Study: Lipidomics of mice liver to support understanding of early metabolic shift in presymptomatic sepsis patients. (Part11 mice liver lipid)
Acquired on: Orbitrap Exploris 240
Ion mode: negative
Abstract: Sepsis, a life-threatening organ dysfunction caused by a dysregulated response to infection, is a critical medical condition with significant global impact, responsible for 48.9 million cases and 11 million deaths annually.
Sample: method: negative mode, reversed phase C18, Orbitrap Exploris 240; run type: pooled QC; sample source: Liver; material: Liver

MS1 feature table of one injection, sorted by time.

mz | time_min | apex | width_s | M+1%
878.215 | 9.69 | 4.4e5 | 9 | 82
491.359 | 9.69 | 1.9e5 | 11 | 41
954.231 | 9.69 | 1.9e5 | 10 | 55
937.183 | 9.69 | 1.7e5 | 10 | 78
461.116 | 9.70 | 9.6e5 | 12 | 37
895.154 | 9.70 | 7.4e5 | 23 | -
593.122 | 9.70 | 7.0e5 | 10 | 61
297.047 | 9.70 | 5.4e5 | 11 | -
877.214 | 9.70 | 4.9e5 | 10 | -
507.121 | 9.70 | 4.7e5 | 11 | 43
906.556 | 9.70 | 3.3e5 | 14 | 71
789.144 | 9.70 | 2.7e5 | 8 | 68
897.152 | 9.70 | 2.5e5 | 22 | -
871.581 | 9.70 | 2.4e5 | 16 | 62
683.172 | 9.70 | 1.6e5 | 9 | -
984.549 | 9.71 | 1.1e6 | 14 | -
997.077 | 9.71 | 4.2e5 | 11 | -
846.562 | 9.71 | 3.0e5 | 13 | 53
445.084 | 9.71 | 2.4e5 | 11 | 35
912.549 | 9.71 | 2.0e5 | 16 | 71
848.498 | 9.71 | 1.9e5 | 14 | 62
653.089 | 9.71 | 1.7e5 | 6 | -
1115.510 | 9.71 | 1.4e5 | 14 | 55
926.514 | 9.72 | 3.6e5 | 14 | 60
967.182 | 9.72 | 2.8e5 | 12 | 88
904.519 | 9.72 | 2.1e5 | 12 | 58
1131.135 | 9.72 | 1.6e5 | 9 | 96
938.471 | 9.72 | 1.5e5 | 12 | -
875.510 | 9.72 | 1.5e5 | 13 | -
939.560 | 9.73 | 2.0e5 | 14 | -
939.469 | 9.73 | 1.9e5 | 13 | 85
974.523 | 9.73 | 1.6e5 | 14 | -
894.155 | 9.74 | 8.4e5 | 23 | -
896.153 | 9.74 | 4.5e5 | 22 | -
1120.523 | 9.74 | 1.8e5 | 18 | -
833.600 | 9.74 | 1.6e5 | 10 | -
922.506 | 9.74 | 1.6e5 | 13 | -
1052.535 | 9.75 | 4.2e5 | 16 | -
991.569 | 9.75 | 2.4e5 | 15 | -
1114.507 | 9.75 | 1.6e5 | 18 | -
880.607 | 9.79 | 1.2e6 | 11 | 56
992.073 | 9.80 | 4.0e5 | 7 | 91
1058.042 | 9.80 | 3.0e5 | 9 | 56
984.042 | 9.80 | 2.8e5 | 8 | 58
983.044 | 9.80 | 2.5e5 | 7 | -
982.044 | 9.80 | 2.4e5 | 7 | -
1051.157 | 9.80 | 1.5e5 | 12 | 68
964.120 | 9.81 | 1.1e6 | 9 | 89
816.554 | 9.81 | 5.8e5 | 10 | 52
1037.119 | 9.83 | 9.2e5 | 9 | 89
977.152 | 9.83 | 6.5e5 | 8 | 78
1056.043 | 9.83 | 2.4e5 | 9 | 93
963.119 | 9.84 | 1.3e6 | 9 | -
1071.167 | 9.84 | 1.1e6 | 10 | -
986.043 | 9.84 | 1.6e5 | 7 | 63
948.594 | 9.84 | 1.5e5 | 11 | 63
1072.167 | 9.85 | 1.2e6 | 10 | 92
1139.154 | 9.85 | 3.5e5 | 12 | 106
1048.012 | 9.85 | 2.9e5 | 9 | 71
1046.013 | 9.85 | 2.6e5 | 7 | 90
1063.136 | 9.85 | 1.9e5 | 11 | 75
1113.135 | 9.86 | 2.2e5 | 10 | -
1089.162 | 9.86 | 2.1e5 | 8 | 100
1115.133 | 9.86 | 1.9e5 | 9 | 70
310.931 | 9.86 | 1.6e5 | 11 | -
1061.138 | 9.86 | 1.5e5 | 11 | 105
288.936 | 9.87 | 2.2e5 | 15 | -
207.837 | 9.87 | 1.7e5 | 11 | -
968.107 | 9.88 | 2.2e5 | 11 | 64
215.868 | 9.88 | 1.8e5 | 14 | -
205.840 | 9.88 | 1.8e5 | 12 | -
372.901 | 9.88 | 1.8e5 | 12 | -
219.845 | 9.89 | 3.6e5 | 13 | -
242.943 | 9.89 | 3.5e5 | 15 | -
221.842 | 9.89 | 2.6e5 | 12 | -
1114.136 | 9.89 | 2.0e5 | 11 | -
947.178 | 9.91 | 4.8e5 | 10 | 87
304.914 | 9.92 | 6.6e5 | 16 | -
440.889 | 9.93 | 1.9e5 | 14 | -
1054.169 | 9.96 | 2.7e5 | 20 | -
1046.200 | 9.96 | 1.8e5 | 7 | 92
1021.186 | 9.97 | 8.4e5 | 10 | 70
1097.199 | 9.97 | 3.4e5 | 9 | 95
1056.168 | 9.97 | 1.5e5 | 21 | -
1019.181 | 9.98 | 5.5e5 | 9 | 99
341.049 | 9.98 | 4.3e5 | 17 | -
204.974 | 9.99 | 2.5e5 | 31 | -
228.960 | 9.99 | 2.0e5 | 45 | -
945.186 | 10.00 | 1.8e5 | 10 | 67
221.025 | 10.02 | 1.1e6 | 46 | -
987.203 | 10.02 | 4.3e5 | 9 | -
1082.117 | 10.02 | 1.8e5 | 8 | 95
1021.516 | 10.02 | 1.7e5 | 12 | -
944.186 | 10.02 | 1.4e5 | 8 | -
766.539 | 10.03 | 9.5e5 | 10 | 45
966.565 | 10.03 | 7.7e5 | 16 | -
1088.127 | 10.03 | 2.5e5 | 10 | 54
984.206 | 10.04 | 1.2e6 | 10 | 85
968.572 | 10.04 | 1.6e5 | 14 | -
983.205 | 10.05 | 1.2e6 | 10 | -
951.232 | 10.05 | 2.2e5 | 12 | -
982.539 | 10.05 | 2.0e5 | 16 | 64
988.202 | 10.05 | 1.9e5 | 11 | 49
943.184 | 10.05 | 1.5e5 | 9 | -
901.587 | 10.05 | 1.4e5 | 14 | -
745.138 | 10.06 | 9.4e5 | 9 | 45
817.158 | 10.06 | 7.5e5 | 10 | -
899.151 | 10.06 | 3.3e5 | 11 | -
907.208 | 10.06 | 2.8e5 | 9 | 85
641.107 | 10.06 | 2.5e5 | 9 | 50
966.505 | 10.06 | 1.7e5 | 16 | -
956.536 | 10.06 | 1.6e5 | 8 | -
818.159 | 10.07 | 7.2e5 | 9 | 69
882.553 | 10.07 | 5.6e5 | 14 | 55
346.018 | 10.07 | 4.3e5 | 46 | -
980.521 | 10.07 | 2.6e5 | 14 | 52
823.564 | 10.07 | 2.4e5 | 12 | -
1018.512 | 10.07 | 2.3e5 | 15 | 55
849.111 | 10.07 | 1.9e5 | 7 | 73
1044.510 | 10.07 | 1.7e5 | 16 | -
1091.510 | 10.07 | 1.7e5 | 14 | -
820.563 | 10.08 | 1.1e6 | 13 | 53
889.553 | 10.08 | 2.2e5 | 12 | 83
939.160 | 10.08 | 2.1e5 | 10 | -
1034.554 | 10.08 | 2.1e5 | 18 | 90
1011.207 | 10.09 | 6.5e5 | 9 | 95
921.150 | 10.09 | 6.0e5 | 8 | 92
1037.118 | 10.09 | 4.5e5 | 10 | 82
727.108 | 10.09 | 3.6e5 | 10 | 67
914.553 | 10.09 | 3.5e5 | 14 | 82
944.571 | 10.09 | 3.4e5 | 13 | 67
203.087 | 10.09 | 3.2e5 | 12 | -
940.162 | 10.09 | 2.1e5 | 10 | 84
976.521 | 10.09 | 2.0e5 | 14 | 73
1073.095 | 10.09 | 2.0e5 | 8 | -
964.570 | 10.09 | 1.8e5 | 12 | -
952.235 | 10.09 | 1.6e5 | 15 | -
863.162 | 10.09 | 1.5e5 | 10 | -
1028.536 | 10.10 | 8.3e5 | 15 | 57
207.976 | 10.10 | 3.1e5 | 45 | -
950.525 | 10.10 | 2.8e5 | 14 | 64
953.231 | 10.10 | 1.6e5 | 12 | -
1057.090 | 10.10 | 1.5e5 | 12 | 91
967.569 | 10.11 | 4.2e5 | 14 | -
1001.173 | 10.11 | 4.2e5 | 12 | 92
1090.507 | 10.11 | 3.5e5 | 14 | -
1096.524 | 10.11 | 3.0e5 | 17 | -
992.567 | 10.11 | 1.8e5 | 14 | -
1131.135 | 10.11 | 1.5e5 | 8 | -
1111.119 | 10.11 | 1.5e5 | 5 | -
1012.559 | 10.11 | 1.4e5 | 13 | -
1007.164 | 10.12 | 1.2e6 | 12 | 88
900.584 | 10.12 | 6.5e5 | 13 | -
1079.188 | 10.12 | 6.4e5 | 11 | 97
847.581 | 10.12 | 4.3e5 | 14 | 55
888.550 | 10.12 | 4.0e5 | 15 | -
979.522 | 10.12 | 3.5e5 | 13 | -
1127.167 | 10.12 | 3.1e5 | 12 | 108
830.674 | 10.12 | 2.8e5 | 10 | -
1055.167 | 10.12 | 2.8e5 | 21 | -
978.523 | 10.12 | 2.7e5 | 14 | -
1015.199 | 10.12 | 2.0e5 | 9 | -
1101.089 | 10.12 | 1.8e5 | 10 | -
881.138 | 10.12 | 1.8e5 | 8 | 54
1130.170 | 10.12 | 1.8e5 | 12 | -
1036.117 | 10.14 | 2.7e5 | 9 | -
801.127 | 10.14 | 2.4e5 | 12 | 55
1102.088 | 10.14 | 2.2e5 | 10 | 63
1066.125 | 10.14 | 1.8e5 | 10 | 106
1045.517 | 10.14 | 1.5e5 | 15 | 103
982.226 | 10.14 | 1.4e5 | 8 | -
1003.170 | 10.15 | 4.7e5 | 12 | 70
1158.494 | 10.15 | 2.1e5 | 17 | 69
1053.167 | 10.16 | 3.0e5 | 20 | -
1074.093 | 10.16 | 2.1e5 | 16 | 59
1097.527 | 10.16 | 1.8e5 | 16 | -
1100.088 | 10.16 | 1.8e5 | 12 | -
1047.509 | 10.16 | 1.7e5 | 16 | 88
716.523 | 10.17 | 1.2e6 | 14 | 51
1009.161 | 10.17 | 9.9e5 | 12 | 50
1129.168 | 10.17 | 3.0e5 | 12 | -
1072.095 | 10.17 | 1.8e5 | 13 | -
1055.091 | 10.17 | 1.5e5 | 10 | 105
1065.129 | 10.19 | 1.9e5 | 17 | -
856.606 | 10.21 | 1.1e6 | 14 | 51
953.122 | 10.21 | 1.0e6 | 14 | 85
935.111 | 10.21 | 3.8e5 | 12 | -
1139.153 | 10.22 | 5.1e5 | 10 | 94
1188.137 | 10.22 | 3.9e5 | 8 | 101
1089.159 | 10.22 | 3.3e5 | 7 | 95
957.120 | 10.23 | 2.5e5 | 12 | 50
252.997 | 10.23 | 2.3e5 | 35 | -
1063.136 | 10.24 | 3.4e5 | 9 | 76
1061.139 | 10.24 | 2.8e5 | 9 | 95
1153.033 | 10.24 | 2.2e5 | 7 | 54
1113.136 | 10.24 | 1.8e5 | 10 | -
1187.135 | 10.25 | 3.9e5 | 7 | -
215.868 | 10.25 | 1.5e5 | 8 | -
205.840 | 10.25 | 1.5e5 | 5 | -
304.914 | 10.27 | 7.1e5 | 15 | -
219.845 | 10.27 | 2.9e5 | 9 | -
288.936 | 10.27 | 2.3e5 | 14 | -
221.842 | 10.27 | 2.0e5 | 8 | -
1198.029 | 10.27 | 1.6e5 | 7 | 74
936.111 | 10.28 | 4.7e5 | 10 | 71
928.079 | 10.28 | 2.3e5 | 5 | 62
242.943 | 10.29 | 3.3e5 | 13 | -
926.081 | 10.29 | 1.9e5 | 5 | 68
310.931 | 10.29 | 1.9e5 | 10 | -
917.186 | 10.30 | 1.2e6 | 5 | 80
440.888 | 10.30 | 1.8e5 | 11 | -
372.901 | 10.30 | 1.8e5 | 13 | -
977.164 | 10.31 | 4.9e5 | 5 | 79
903.152 | 10.31 | 4.3e5 | 7 | 79
1006.121 | 10.31 | 2.1e5 | 8 | 75
996.081 | 10.32 | 2.1e5 | 8 | 97
972.202 | 10.32 | 1.5e5 | 7 | -
945.183 | 10.33 | 3.3e5 | 6 | 73
943.185 | 10.33 | 2.5e5 | 9 | 79
1111.106 | 10.34 | 2.1e5 | 10 | -
1069.219 | 10.35 | 4.5e5 | 5 | -
507.121 | 10.36 | 5.6e5 | 10 | -
892.607 | 10.36 | 2.4e5 | 11 | -
1067.220 | 10.36 | 2.3e5 | 5 | -
995.078 | 10.36 | 2.2e5 | 8 | -
1149.197 | 10.36 | 2.1e5 | 7 | -
1014.089 | 10.36 | 1.5e5 | 6 | -
462.116 | 10.37 | 4.2e5 | 9 | -
986.205 | 10.37 | 3.3e5 | 6 | -
970.440 | 10.37 | 1.5e5 | 8 | -
727.107 | 10.39 | 1.1e6 | 10 | -
728.108 | 10.39 | 8.9e5 | 10 | -
729.107 | 10.39 | 6.7e5 | 9 | 49
789.144 | 10.39 | 6.5e5 | 9 | -
1013.198 | 10.39 | 5.9e5 | 6 | 51
1080.174 | 10.39 | 5.3e5 | 15 | 96
889.196 | 10.39 | 4.9e5 | 8 | 69
463.113 | 10.39 | 3.3e5 | 7 | -
1174.153 | 10.39 | 3.2e5 | 7 | -
1108.179 | 10.39 | 3.1e5 | 17 | 97
1083.171 | 10.39 | 2.7e5 | 4 | -
1176.155 | 10.39 | 2.6e5 | 18 | -
1138.142 | 10.39 | 2.3e5 | 7 | -
866.462 | 10.39 | 2.0e5 | 4 | -
892.192 | 10.39 | 1.8e5 | 7 | -
1131.120 | 10.39 | 1.6e5 | 4 | -
951.233 | 10.39 | 1.5e5 | 6 | -
1048.445 | 10.39 | 1.5e5 | 6 | -
836.533 | 10.40 | 6.8e5 | 14 | -
1012.202 | 10.40 | 5.6e5 | 7 | -
1032.470 | 10.40 | 5.4e5 | 16 | 47
928.513 | 10.40 | 3.3e5 | 12 | 56
983.457 | 10.40 | 2.5e5 | 14 | -
902.513 | 10.41 | 1.1e6 | 16 | -
1123.137 | 10.41 | 5.9e5 | 10 | -
1011.202 | 10.41 | 5.2e5 | 10 | -
203.082 | 10.41 | 5.0e5 | 11 | -
915.469 | 10.41 | 4.4e5 | 14 | 66
851.510 | 10.41 | 4.1e5 | 10 | -
1167.122 | 10.41 | 3.9e5 | 20 | 63
1048.237 | 10.41 | 3.7e5 | 11 | -
671.099 | 10.41 | 3.2e5 | 8 | -
829.534 | 10.41 | 3.1e5 | 6 | -
912.468 | 10.41 | 2.3e5 | 15 | -
730.177 | 10.41 | 1.8e5 | 14 | -
1046.240 | 10.42 | 1.4e6 | 14 | -
461.116 | 10.42 | 1.2e6 | 8 | -
790.145 | 10.42 | 5.9e5 | 8 | 61
1079.171 | 10.42 | 4.6e5 | 16 | -
1139.236 | 10.42 | 4.4e5 | 20 | -
1121.136 | 10.42 | 3.7e5 | 6 | -
825.500 | 10.42 | 3.3e5 | 15 | -
359.084 | 10.42 | 2.9e5 | 7 | -
1175.155 | 10.42 | 2.9e5 | 18 | -
1056.245 | 10.42 | 2.7e5 | 12 | -
805.195 | 10.42 | 2.5e5 | 11 | -
900.519 | 10.42 | 2.4e5 | 14 | -
806.195 | 10.42 | 2.3e5 | 5 | -
203.087 | 10.43 | 8.1e5 | 12 | -
1050.251 | 10.43 | 5.2e5 | 10 | -
1153.132 | 10.43 | 5.2e5 | 10 | -
970.501 | 10.43 | 3.7e5 | 16 | -
227.494 | 10.43 | 3.3e5 | 11 | -
891.193 | 10.43 | 3.3e5 | 9 | -
837.535 | 10.43 | 2.3e5 | 11 | -
1068.222 | 10.43 | 2.2e5 | 9 | -
389.093 | 10.44 | 1.5e6 | 10 | 27
964.484 | 10.44 | 1.2e6 | 16 | -
850.500 | 10.44 | 6.3e5 | 13 | -
1027.106 | 10.44 | 5.8e5 | 9 | -
201.071 | 10.44 | 4.7e5 | 7 | -
1155.132 | 10.44 | 4.0e5 | 13 | -
508.122 | 10.44 | 3.1e5 | 7 | -
256.567 | 10.44 | 2.6e5 | 9 | -
948.507 | 10.44 | 2.5e5 | 10 | -
1038.230 | 10.44 | 2.5e5 | 12 | -
830.543 | 10.44 | 2.1e5 | 12 | -
887.483 | 10.44 | 2.0e5 | 10 | -
242.056 | 10.44 | 1.8e5 | 9 | -
298.047 | 10.45 | 9.0e5 | 12 | -
299.044 | 10.45 | 6.8e5 | 11 | -
803.196 | 10.45 | 4.4e5 | 12 | -
880.520 | 10.45 | 3.9e5 | 15 | 65
1151.132 | 10.45 | 3.6e5 | 12 | -
1122.138 | 10.45 | 3.4e5 | 14 | -
1059.232 | 10.45 | 3.3e5 | 11 | -
767.590 | 10.45 | 2.7e5 | 7 | -
1063.167 | 10.45 | 2.6e5 | 12 | -
1129.120 | 10.45 | 2.3e5 | 10 | -
256.310 | 10.45 | 1.6e5 | 7 | -
1033.246 | 10.46 | 1.1e6 | 9 | 32
1047.239 | 10.46 | 7.2e5 | 12 | -
864.506 | 10.46 | 6.5e5 | 14 | 69
1088.250 | 10.46 | 2.6e5 | 11 | -
256.560 | 10.46 | 2.1e5 | 8 | -
315.058 | 10.46 | 2.1e5 | 10 | -
317.072 | 10.46 | 2.0e5 | 13 | -
421.226 | 10.46 | 1.6e5 | 13 | -
742.539 | 10.47 | 8.1e5 | 18 | 47
1026.109 | 10.47 | 7.0e5 | 9 | -
965.487 | 10.47 | 6.6e5 | 16 | -
824.497 | 10.47 | 5.5e5 | 17 | -
729.177 | 10.47 | 4.7e5 | 5 | -
1137.247 | 10.47 | 3.7e5 | 13 | 88
256.317 | 10.47 | 2.7e5 | 9 | -
256.817 | 10.47 | 2.6e5 | 10 | -
1150.129 | 10.47 | 2.5e5 | 10 | -
956.122 | 10.47 | 2.5e5 | 10 | -
731.176 | 10.47 | 2.4e5 | 11 | -
226.025 | 10.47 | 2.2e5 | 5 | -
256.809 | 10.47 | 1.8e5 | 10 | -
1026.444 | 10.48 | 5.1e5 | 14 | 75
914.470 | 10.48 | 4.8e5 | 12 | -
225.032 | 10.48 | 4.0e5 | 9 | -
1154.131 | 10.48 | 3.6e5 | 14 | -
1060.231 | 10.48 | 3.3e5 | 12 | 101
980.459 | 10.48 | 2.7e5 | 16 | -
877.214 | 10.48 | 2.0e5 | 6 | -
804.197 | 10.49 | 3.5e5 | 10 | -
951.143 | 10.49 | 3.4e5 | 12 | 84
1140.235 | 10.49 | 3.3e5 | 18 | -
826.496 | 10.49 | 3.2e5 | 14 | -
954.458 | 10.49 | 2.6e5 | 16 | -
982.461 | 10.49 | 2.1e5 | 15 | -
1062.168 | 10.49 | 1.7e5 | 7 | -
203.074 | 10.50 | 4.5e5 | 11 | -
1152.131 | 10.50 | 3.9e5 | 14 | -
918.485 | 10.50 | 2.7e5 | 14 | -
1174.150 | 10.50 | 2.4e5 | 7 | -
966.490 | 10.50 | 2.0e5 | 16 | -
903.517 | 10.51 | 5.0e5 | 16 | -
1112.413 | 10.51 | 2.5e5 | 5 | -
1094.441 | 10.53 | 2.9e5 | 18 | -
1140.141 | 10.53 | 1.9e5 | 5 | -
951.234 | 10.53 | 1.7e5 | 9 | 80
802.127 | 10.53 | 1.5e5 | 7 | -
832.597 | 10.53 | 1.5e5 | 10 | -
866.510 | 10.53 | 1.5e5 | 5 | -
1101.213 | 10.54 | 7.6e5 | 21 | 37
1082.171 | 10.54 | 3.7e5 | 15 | 54
1033.474 | 10.54 | 2.3e5 | 7 | -
1177.165 | 10.54 | 1.9e5 | 12 | -
1029.168 | 10.55 | 3.8e5 | 9 | -
1069.143 | 10.55 | 3.5e5 | 18 | 85
1141.226 | 10.55 | 2.6e5 | 10 | -
1168.118 | 10.55 | 2.5e5 | 8 | -
1067.219 | 10.55 | 2.4e5 | 10 | -
891.178 | 10.55 | 2.2e5 | 7 | -
892.178 | 10.55 | 2.1e5 | 7 | -
852.513 | 10.55 | 1.9e5 | 5 | -
1005.245 | 10.55 | 1.8e5 | 3 | -
231.932 | 10.55 | 1.6e5 | 13 | -
1025.171 | 10.56 | 1.2e6 | 9 | 90
1027.145 | 10.56 | 7.0e5 | 6 | -
1145.199 | 10.56 | 6.3e5 | 10 | 95
641.107 | 10.56 | 5.2e5 | 9 | 66
1166.121 | 10.56 | 4.5e5 | 21 | -
886.483 | 10.56 | 3.9e5 | 16 | 45
1164.121 | 10.56 | 3.4e5 | 11 | 100
744.546 | 10.56 | 1.5e5 | 3 | -
1118.138 | 10.57 | 1.1e6 | 11 | 68
1071.145 | 10.57 | 4.8e5 | 10 | 62
860.541 | 10.57 | 2.3e5 | 9 | 60
1111.107 | 10.57 | 2.1e5 | 14 | -
1145.086 | 10.57 | 1.4e5 | 12 | -
1070.218 | 10.58 | 2.8e5 | 21 | 56
801.126 | 10.58 | 1.9e5 | 7 | -
1068.221 | 10.59 | 2.2e5 | 11 | -
943.184 | 10.59 | 2.0e5 | 8 | 81
1163.202 | 10.59 | 1.8e5 | 11 | 89
1024.199 | 10.59 | 1.5e5 | 7 | -
878.134 | 10.60 | 3.0e5 | 14 | 83
977.159 | 10.60 | 2.1e5 | 8 | -
1129.114 | 10.60 | 1.9e5 | 9 | 99
1104.111 | 10.61 | 1.3e6 | 14 | 94
1013.200 | 10.61 | 4.9e5 | 10 | -
1011.201 | 10.63 | 5.5e5 | 10 | -
1142.081 | 10.63 | 1.7e5 | 13 | 78
965.195 | 10.65 | 1.4e6 | 12 | -
966.196 | 10.65 | 1.4e6 | 11 | 90
